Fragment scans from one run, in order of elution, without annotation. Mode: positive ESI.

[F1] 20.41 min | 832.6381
major, > 25 %: 440.3373; 369.2769; 441.3383; 370.2815; 387.2899; 388.2904
moderate, 5–25 %: 405.2989; 423.3108; 424.3104; 442.3385; 445.2925; 371.2849; 816.6094; 337.2545; 406.3070; 338.2592; 389.2966
minor, ≤ 5 %: 320.2430; 815.5978; 319.2375; 357.2728; 407.3124

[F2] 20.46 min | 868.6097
major, > 25 %: 446.3030; 447.2910; 445.2872
moderate, 5–25 %: 449.2707; 369.2738; 450.3922; 433.3216; 120.0427; 445.1044; 448.2123; 451.2585; 461.3046; 418.1239; 400.1148; 623.2932; 459.2399; 479.2859; 348.0467; 265.0700; 583.3188; 406.2471; 284.1123

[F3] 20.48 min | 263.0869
major, > 25 %: 140.0501; 141.0528
moderate, 5–25 %: 167.0620; 185.0698; 113.0429; 168.0645; 114.0272; 104.0543; 213.0863; 90.0222; 117.0850; 106.0580
minor, ≤ 5 %: 116.0578; 95.0826; 115.0572; 261.1033; 128.0165; 120.0381; 150.9492; 97.0943; 181.0754; 142.0219

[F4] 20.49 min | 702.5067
major, > 25 %: 702.4993; 387.2898
moderate, 5–25 %: 369.2725; 440.3291; 445.2899; 657.4310; 357.2775; 459.2802; 133.0900; 405.2893; 670.5170; 283.1913; 355.2393; 476.3115; 331.2520; 327.1924; 700.4191; 388.2963; 281.1090; 563.2004
minor, ≤ 5 %: 609.4107; 434.2786

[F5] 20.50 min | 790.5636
major, > 25 %: 790.5643
moderate, 5–25 %: 369.2678; 401.2083; 441.3433; 387.2858; 440.3522; 399.1832; 371.1813; 293.2275; 368.1779; 446.2889; 600.3842; 360.2903; 367.2199; 352.1247; 518.2108; 109.1008; 710.7371; 727.8282; 216.1092; 298.1964; 360.1220

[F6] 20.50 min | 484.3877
major, > 25 %: 283.1767; 369.2484
moderate, 5–25 %: 387.2611; 449.3479; 371.2514; 327.2138; 111.1122; 445.3026; 415.2693; 284.1735; 434.3464; 443.2937; 133.0865; 353.2521; 351.2229; 99.0541; 389.2841; 370.2577; 388.2655; 430.3289; 365.2639; 167.1591

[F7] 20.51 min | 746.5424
major, > 25 %: 746.5318
moderate, 5–25 %: 387.2915; 440.3289; 437.1868; 279.1204; 608.3066; 445.2773; 115.0738; 133.0845; 354.2992; 731.3090; 283.1768; 408.1161; 547.3299
minor, ≤ 5 %: 520.3539; 109.1228; 353.2376; 407.1740; 729.2817; 388.1924; 609.3266; 355.1924

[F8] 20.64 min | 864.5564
major, > 25 %: 443.2805; 444.2816; 445.2837; 446.2890
moderate, 5–25 %: 438.3239; 430.1055; 431.3198; 439.3343; 353.2320; 477.2344; 283.1918; 416.2545; 407.4092
minor, ≤ 5 %: 385.2724; 161.0896; 446.1115; 597.2349; 850.6055; 441.0468; 123.1158; 419.2902; 437.1848

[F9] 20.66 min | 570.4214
major, > 25 %: 371.2267; 534.3494; 327.2038; 283.1729; 133.0848; 415.2406; 459.2789; 568.3223; 570.4256; 564.3698; 553.3808; 477.3719
moderate, 5–25 %: 121.0671; 265.1718; 353.1946; 108.0770; 284.1809; 388.2640; 547.3419; 565.4144; 296.1774; 97.0982

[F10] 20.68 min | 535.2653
major, > 25 %: 136.0378; 261.0811; 533.3455; 516.3170
moderate, 5–25 %: 517.3076; 279.0870; 109.0982; 355.2596; 133.0799; 499.3058; 322.1226; 108.0403; 500.3071; 498.2917; 532.3020; 399.1195; 354.1358; 417.3288; 130.0782; 384.2899; 449.1197; 483.2959

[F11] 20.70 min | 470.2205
major, > 25 %: 415.3242; 435.2794; 451.3548; 468.2466; 414.2999; 332.1460; 419.2911; 260.1488; 397.3035; 337.2441; 432.2543; 364.0983; 259.1402; 105.0676; 121.0973; 433.2833; 417.3258; 453.2727; 371.2358; 392.1364; 419.1691; 454.1303

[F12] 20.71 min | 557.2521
major, > 25 %: 380.2026; 327.1980; 355.2575; 283.1788; 539.4203; 554.4461; 381.1948
moderate, 5–25 %: 424.2337; 305.2389; 555.2264; 105.0674; 554.3462; 373.2779; 356.2767; 334.1943; 133.0928; 540.4183; 266.0757; 504.3390; 331.1365; 120.0497; 382.1949

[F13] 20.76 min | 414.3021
major, > 25 %: 395.2926; 131.0838; 398.3006; 119.0904; 339.2931; 105.0691; 109.0912; 271.2016; 412.2060; 145.0956; 264.0827; 334.2632; 120.0841; 396.3270; 299.2403; 281.3226; 326.1732; 108.1036; 382.2018; 337.2368; 91.0493; 283.2262

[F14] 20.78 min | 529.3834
major, > 25 %: 512.1415; 393.1064; 327.2047; 133.0871; 371.2254; 415.2443; 527.3801; 459.2699; 476.3130; 503.3083; 328.2116; 126.0340; 388.2522
moderate, 5–25 %: 432.2719; 513.1674; 493.2862; 441.2714; 283.1800; 521.4139; 416.2610; 269.0915; 317.0818

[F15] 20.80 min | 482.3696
major, > 25 %: 117.0862; 327.1912; 371.2316; 283.1804; 427.3159; 465.3466; 480.3291; 343.1946; 409.3046; 157.1251; 463.2045; 432.2248; 144.0776; 415.2617; 430.2848; 464.2019; 368.2956; 365.2955; 256.9009; 287.1642; 272.1527; 309.2444

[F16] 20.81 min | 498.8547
major, > 25 %: 367.2986; 385.3050; 496.1936; 497.3084; 327.2860; 497.1964
moderate, 5–25 %: 283.1784; 368.3053; 445.3028; 133.0973; 418.0682; 277.0659; 364.1491; 310.0884; 301.1259; 311.0752; 131.0481; 378.2615; 175.9505; 121.0289; 265.1843; 371.2308

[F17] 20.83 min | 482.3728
major, > 25 %: 465.3357; 480.3183; 415.2567; 371.2369; 367.3139; 463.2160; 283.1781; 427.3201; 370.2838; 105.0568; 436.2631; 410.3000; 433.3378; 123.1192; 347.1809; 409.3147; 389.3122; 381.3090; 326.1565
moderate, 5–25 %: 344.1660; 260.0717; 387.2926

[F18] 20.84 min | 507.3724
major, > 25 %: 414.2981; 415.2913
moderate, 5–25 %: 474.3238; 283.1717; 107.0804; 371.2254; 459.2740; 105.0685; 327.2168; 503.3019; 339.2745
minor, ≤ 5 %: 95.0789; 475.3066; 340.2566; 133.0853; 109.0990; 476.2901; 328.1971; 372.2365; 93.0697; 472.2825; 492.3286

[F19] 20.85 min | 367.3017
major, > 25 %: 295.2401; 313.2448; 296.2367; 367.2986
moderate, 5–25 %: 105.0697; 351.3051; 365.1110; 119.1143; 315.2444; 310.1548; 292.0509; 314.2566; 365.2368; 122.0592; 107.0883; 326.1840; 256.2205; 333.2359; 331.2646; 334.2519; 91.0476; 277.2126

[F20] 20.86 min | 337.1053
major, > 25 %: 337.1007; 335.2103
moderate, 5–25 %: 297.0961; 304.2632; 277.1765; 135.0727; 105.0301; 308.0965; 317.1938; 89.0556; 276.2113; 294.0949; 121.0992; 251.0246; 319.1674; 107.0952; 140.0756; 271.2334; 274.1360; 104.0419; 307.1411; 321.1144

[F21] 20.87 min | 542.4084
major, > 25 %: 380.3309; 381.3346
moderate, 5–25 %: 98.0910; 513.2319; 355.2643; 540.2956; 292.0515; 373.2703; 328.1985; 478.2979; 427.2592; 382.3359; 406.1776; 442.2908; 361.1207; 369.1746; 263.0756; 113.0562; 122.0573; 343.0933; 101.0619; 407.2946

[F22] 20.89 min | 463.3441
major, > 25 %: 395.2928; 411.2894; 415.2505; 283.1767; 327.2060; 413.2998; 461.2907
moderate, 5–25 %: 284.1705; 393.2776; 133.0845; 412.2740; 108.0888; 120.0428; 447.2265; 109.1167; 394.2918; 401.2493; 389.3286; 404.2615; 292.1367; 311.2231; 107.0937

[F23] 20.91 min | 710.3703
major, > 25 %: 285.1324; 303.1405; 373.1806
moderate, 5–25 %: 611.4609; 109.0967; 708.4576; 304.1376; 523.4538; 593.5415; 374.2026; 286.1370; 503.2417; 595.2202; 612.4260; 120.0499; 109.0241; 133.0907; 292.2964; 408.8917; 337.1581; 357.2785; 445.3278

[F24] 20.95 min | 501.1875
major, > 25 %: 501.1871; 287.0578; 369.3069; 499.2935
moderate, 5–25 %: 411.2563; 370.3044; 338.1676; 243.0759; 387.3171; 259.0635; 327.2744; 396.3272; 459.2870; 95.0723; 265.1580; 339.1659; 397.2287; 467.3303; 498.3000; 277.1363; 351.3045; 120.1031

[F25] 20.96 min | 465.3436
major, > 25 %: 411.2841; 413.2953; 412.2787; 327.2106; 393.2760; 395.2840
moderate, 5–25 %: 396.2940; 371.2453; 459.2639; 378.1475; 121.0998; 283.2651; 447.2131; 449.1813; 283.1730; 451.2609; 133.0971; 322.1475; 306.1600; 334.1423; 369.2762; 428.2391

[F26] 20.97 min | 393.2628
major, > 25 %: 393.2626; 270.1212
moderate, 5–25 %: 391.2350; 338.2286; 91.0474; 121.0315; 145.0939; 330.4099; 115.0730; 360.2138; 374.2722; 108.0422; 136.0728; 259.1809; 274.1966; 329.1748; 385.7238; 135.1273; 337.1741
minor, ≤ 5 %: 316.1901; 132.0754; 297.2535

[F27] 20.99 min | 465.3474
major, > 25 %: 411.2809; 412.2884; 413.2966; 449.2845; 327.1887; 397.3087; 393.2906; 463.2785
moderate, 5–25 %: 324.2200; 459.4795; 459.2715; 447.2668; 365.3090; 429.2283; 125.0554; 283.1756; 369.2633; 394.3211; 414.1851; 455.2087; 451.3484; 223.0848

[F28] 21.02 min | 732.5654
major, > 25 %: 715.5194; 716.5259
moderate, 5–25 %: 371.2327; 415.2469; 565.4125; 383.3262; 521.3949; 283.1691; 730.5327; 328.2174; 503.2959; 270.0269; 372.2254; 547.4485; 95.0865; 131.0894; 717.5317; 345.2957; 305.1888; 449.2173; 460.3433; 459.2762

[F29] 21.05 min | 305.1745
major, > 25 %: 105.0687; 248.0971; 95.0462; 121.0631; 130.0481; 303.1628; 274.1815; 134.0953; 285.1725; 206.2586; 256.0851; 303.3069; 270.1588; 273.1377; 91.0592; 143.9361
moderate, 5–25 %: 274.7280; 271.1650; 259.0909

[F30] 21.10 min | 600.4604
major, > 25 %: 583.4410; 584.4460; 101.0565; 433.3496
moderate, 5–25 %: 305.1674; 283.1779; 327.2030; 332.0685; 270.1523; 358.1527; 545.3815; 598.4019; 521.4022; 326.7148; 93.0680; 390.3329; 387.3452; 431.2023; 319.2205; 566.3135; 286.3028; 371.2310

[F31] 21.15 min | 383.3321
major, > 25 %: 365.3204; 366.3211; 367.3034
moderate, 5–25 %: 383.3267; 349.2914; 105.0627; 109.0973; 107.0871; 95.0819
minor, ≤ 5 %: 295.2295; 283.2413; 159.1178; 119.0809; 269.2375; 366.2046; 285.2579; 331.2274; 368.2982

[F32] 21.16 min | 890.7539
major, > 25 %: 384.3319; 365.3109; 455.3912; 366.3286; 456.2383; 383.3388; 459.3416; 874.7169; 875.7271; 443.3052; 367.3272; 385.3429; 454.3874; 457.2795; 857.6998; 393.2658; 279.0914; 473.3248
moderate, 5–25 %: 302.9776; 402.3274; 876.7209; 407.2482

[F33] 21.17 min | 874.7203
major, > 25 %: 439.3578; 385.3101; 367.3004; 438.3556; 384.3341; 443.3098; 368.3036; 386.3114; 858.6968; 369.2933; 366.3173; 387.3225; 456.2444; 860.6790; 404.3247; 455.3875; 441.2826; 859.7157; 422.3303; 365.3071; 440.3796
moderate, 5–25 %: 421.3328

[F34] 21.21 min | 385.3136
major, > 25 %: 367.2965; 365.3271; 366.3236; 349.2827; 109.0948
moderate, 5–25 %: 105.0652; 368.3047; 383.3383; 350.2767; 296.2246; 107.0854; 366.2285; 309.1183; 93.0682; 291.2654; 369.0720; 295.2416; 352.2648; 117.0764; 121.0648; 290.2122; 113.1022

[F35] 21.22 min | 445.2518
major, > 25 %: 443.2439; 445.2542
moderate, 5–25 %: 317.1406; 315.1134
minor, ≤ 5 %: 428.2910; 429.2209; 106.0599

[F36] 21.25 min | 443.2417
major, > 25 %: 443.2398
moderate, 5–25 %: 317.1318
minor, ≤ 5 %: 315.1140; 441.2721; 318.1414; 316.1253; 283.1728; 370.3138; 425.3471; 325.2321; 388.3836; 109.0974; 301.1640; 427.2153; 289.0806; 343.2776; 363.1234; 318.2363; 428.4160; 105.0763; 327.0811; 384.1071

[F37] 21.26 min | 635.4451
major, > 25 %: 603.4109; 585.4005; 604.4131
moderate, 5–25 %: 586.4001; 396.3203; 633.4156; 605.4172; 573.4073; 109.0945; 574.4100
minor, ≤ 5 %: 415.2450; 117.0645; 553.3468; 341.1670; 571.3826; 581.3391; 441.2589; 619.4030; 443.3183; 283.1679; 352.2113; 406.3086

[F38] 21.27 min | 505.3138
major, > 25 %: 505.3109; 471.3549
moderate, 5–25 %: 470.3755; 503.3085; 339.2712; 487.3480; 472.3543; 133.0903; 109.0951; 107.0829; 119.0834; 369.1840; 459.2770; 487.1879
minor, ≤ 5 %: 105.0675; 468.3827; 103.0568; 117.0844; 121.1025; 267.2092; 365.2697; 489.3393

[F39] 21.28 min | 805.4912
major, > 25 %: 453.3631; 692.4037; 546.3458; 693.3971; 432.2490; 592.3741; 486.2767; 413.2423; 459.3517; 414.2873; 499.3292; 320.1699; 545.3571; 111.9902; 789.5804; 371.3682; 772.5479; 593.2975; 754.9393; 109.0674; 694.3949; 413.8758

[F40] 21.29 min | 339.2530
major, > 25 %: 339.2522; 337.2531
moderate, 5–25 %: 305.2161; 124.1206; 95.0802; 97.0664; 321.2254; 265.1518; 282.0316; 302.0724; 308.0860; 92.0527; 103.0576; 104.0535; 285.2166; 278.2111; 119.0803; 132.0414; 324.3395; 300.0453; 288.2023; 301.2060

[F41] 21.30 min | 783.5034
major, > 25 %: 505.3369; 337.1167; 277.1695; 335.2304; 361.2401; 411.2080; 108.0387; 392.2583; 139.1125; 630.2242; 468.2830; 472.1830; 288.0941; 367.0816; 409.1830; 359.1103; 575.2757; 276.3080; 436.1787; 465.1334; 523.2454; 648.3762

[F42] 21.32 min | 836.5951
major, > 25 %: 109.0896; 524.4592; 388.2190; 339.2476; 820.5667; 311.1582; 507.3700; 529.3586; 668.3934; 746.8375; 346.2220; 422.2572; 701.1863; 359.1148; 312.3196; 572.2097; 341.0723; 335.0836; 663.3073; 106.0735; 307.0806; 669.1529

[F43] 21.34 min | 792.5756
major, > 25 %: 605.5386; 606.5486
moderate, 5–25 %: 775.5322; 365.2184; 443.2711; 333.1207; 777.5563; 487.3044; 607.5387; 605.7138; 310.1893; 309.1835; 315.1130; 369.1083; 740.6958; 758.5375; 501.1953; 467.1401; 109.0982; 359.2054; 397.3221; 519.1377

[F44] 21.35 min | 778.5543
major, > 25 %: 778.5660
moderate, 5–25 %: 405.2559; 467.3044; 605.5286; 668.0681; 762.5021; 465.2285; 323.2464; 393.1129; 432.2304; 459.3369; 396.1845; 428.2041; 288.1212; 437.2563; 626.3959; 741.0493; 533.3278; 370.1462; 455.3511; 441.2681; 479.3511

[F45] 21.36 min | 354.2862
major, > 25 %: 103.0704
moderate, 5–25 %: 337.2250; 318.2789; 275.1895; 108.1049; 283.1942; 268.2328; 253.1045; 263.1641; 277.1494; 329.3333; 105.0621; 104.0725; 137.0649; 132.0397; 261.1809; 319.2982; 319.2182; 120.0840; 159.1189; 334.3411; 287.1656

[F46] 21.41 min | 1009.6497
major, > 25 %: 693.4319; 694.4324
moderate, 5–25 %: 695.4337
minor, ≤ 5 %: 696.4383

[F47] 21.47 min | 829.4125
major, > 25 %: 694.4277; 693.4276; 695.4389
moderate, 5–25 %: 696.4398; 464.2353; 535.3873; 287.0896; 312.3311; 500.2485; 285.1032; 299.0490; 378.1820
minor, ≤ 5 %: 667.4102; 703.2892; 757.3505; 264.0969; 455.0966; 413.2622; 624.3291; 636.2175; 396.0511; 410.1266

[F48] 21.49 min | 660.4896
major, > 25 %: 660.4821; 643.4571; 459.2821; 644.4549; 625.4538; 415.2534
moderate, 5–25 %: 460.2813; 283.1750; 389.2824; 353.2139; 309.1989; 479.2179; 372.2336; 622.4118; 268.0874; 645.4551; 253.1649; 336.2555; 119.1028; 626.4415; 351.1620; 317.0681

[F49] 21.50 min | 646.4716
major, > 25 %: 629.4456; 627.4626; 630.4514; 644.4731
moderate, 5–25 %: 433.3425; 121.0930; 133.0897; 370.1613; 643.3184; 628.4725; 629.6391; 403.1168; 439.1506; 467.2456; 348.1475; 393.1938; 371.2436; 140.1150; 418.2324; 449.1641; 347.2212; 391.2520

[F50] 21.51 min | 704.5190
major, > 25 %: 503.3145; 702.4763; 688.5107; 355.2580; 687.4976; 270.0320; 671.4243; 547.3175; 424.3033; 685.2607; 133.0860; 361.2191; 591.1905; 338.7957; 130.0410; 414.8197; 626.2182; 533.1671; 277.0764; 565.5070; 415.1861; 667.4677

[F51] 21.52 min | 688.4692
major, > 25 %: 671.4467; 672.4523
moderate, 5–25 %: 558.3582; 673.4549; 643.4523; 559.3657; 120.0790; 445.2756
minor, ≤ 5 %: 487.3316; 411.2960; 644.4456; 261.1501; 287.1794; 298.2082; 374.2381; 332.1979; 530.3737

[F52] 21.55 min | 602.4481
major, > 25 %: 585.4160; 602.4487; 101.0529; 389.2627; 371.2492; 133.0853; 355.2611; 373.2658; 459.2710; 583.4263; 452.1975; 309.1478; 293.1874; 600.3809
moderate, 5–25 %: 584.4221; 289.0944; 344.0928; 460.2783; 600.2328; 599.3940; 377.2232; 586.1230

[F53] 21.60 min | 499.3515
major, > 25 %: 283.1721; 459.2660; 117.0783; 497.2783; 466.2949; 463.2219; 481.1880; 109.0631; 445.2677; 442.1407; 384.2867; 415.3569; 299.2443; 327.9584; 448.3136; 273.8314; 284.1767; 416.3240; 434.2622; 467.3324; 124.1177; 313.2658

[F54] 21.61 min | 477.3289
major, > 25 %: 265.0814; 371.2558; 136.0396; 414.3070; 413.2924
moderate, 5–25 %: 115.0727; 421.3178; 475.2672; 441.2976; 137.0396; 415.2651; 424.3188; 461.2318; 102.0508; 354.2556; 119.0922; 403.2887; 345.2376; 385.2316; 405.2742; 433.3000; 379.2175

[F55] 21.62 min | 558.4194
major, > 25 %: 394.2208; 558.4195; 395.2441; 556.4559; 421.3680; 541.4088; 413.2475; 108.0406; 287.0483; 521.3500; 539.3193; 113.0465; 297.1329; 372.2255
moderate, 5–25 %: 422.2139; 398.2152; 335.3447; 556.2587; 346.2029; 304.1697; 447.1251; 105.0626

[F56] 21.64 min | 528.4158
major, > 25 %: 327.1996; 511.3874; 459.3246; 105.0644; 493.3671
moderate, 5–25 %: 526.2864; 133.0887; 110.0614; 267.0847; 510.3412; 357.1460; 352.1180; 339.3091; 154.0998; 525.2853; 503.3092; 400.1783; 273.1335; 334.1047; 107.0828; 330.1859; 394.2273

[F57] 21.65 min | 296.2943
major, > 25 %: 296.2948; 277.2084
moderate, 5–25 %: 109.1026; 95.0792; 119.0743; 133.0591; 111.0382; 139.1082; 259.2202; 278.2371; 105.0680; 69.0814; 107.0482; 94.0554; 105.0139; 93.0761; 263.1893; 118.0728; 294.3029; 282.1006; 294.1691; 250.7831

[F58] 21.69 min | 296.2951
major, > 25 %: 277.2177; 263.1913; 135.1131; 259.1923; 265.0637; 106.0887; 119.0829; 95.0451; 279.2143; 107.0809; 109.0807; 111.0787; 261.1061; 278.1654; 278.2632; 268.1670; 249.2088
minor, ≤ 5 %: 282.2352

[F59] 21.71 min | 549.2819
major, > 25 %: 261.0869; 279.0966; 136.0396; 547.3766; 529.3283; 265.0792
moderate, 5–25 %: 353.2481; 364.1767; 412.1549; 495.3679; 130.0328; 178.0474; 337.2488; 137.0429; 267.0836; 477.3098; 358.1857; 315.1585; 514.2556; 515.3223; 324.1248; 404.6690

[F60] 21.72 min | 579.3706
major, > 25 %: 301.1818; 302.1670; 579.3777; 105.0641; 283.1998; 279.0907; 443.2457; 305.1508; 323.1507; 371.2250; 355.2406
moderate, 5–25 %: 95.0768; 315.1466; 450.2831; 265.0695; 431.3236; 525.3435; 358.2187; 577.2906; 280.1450; 520.1489; 95.0062

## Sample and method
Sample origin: Streptomyces
Mass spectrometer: micrOTOF-Q II
Study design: Marine bacteria isolates were grown in A1 liquid medium and extracted with ethyl acetate for molecular networking. Isolates are annotated with insecticidal and cytotoxic activity and origin.
Medium: A1 liquid medium
Material: bacterial culture extract
Extract: ethyl acetate
Method: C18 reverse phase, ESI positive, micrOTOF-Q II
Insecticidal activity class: A
Title: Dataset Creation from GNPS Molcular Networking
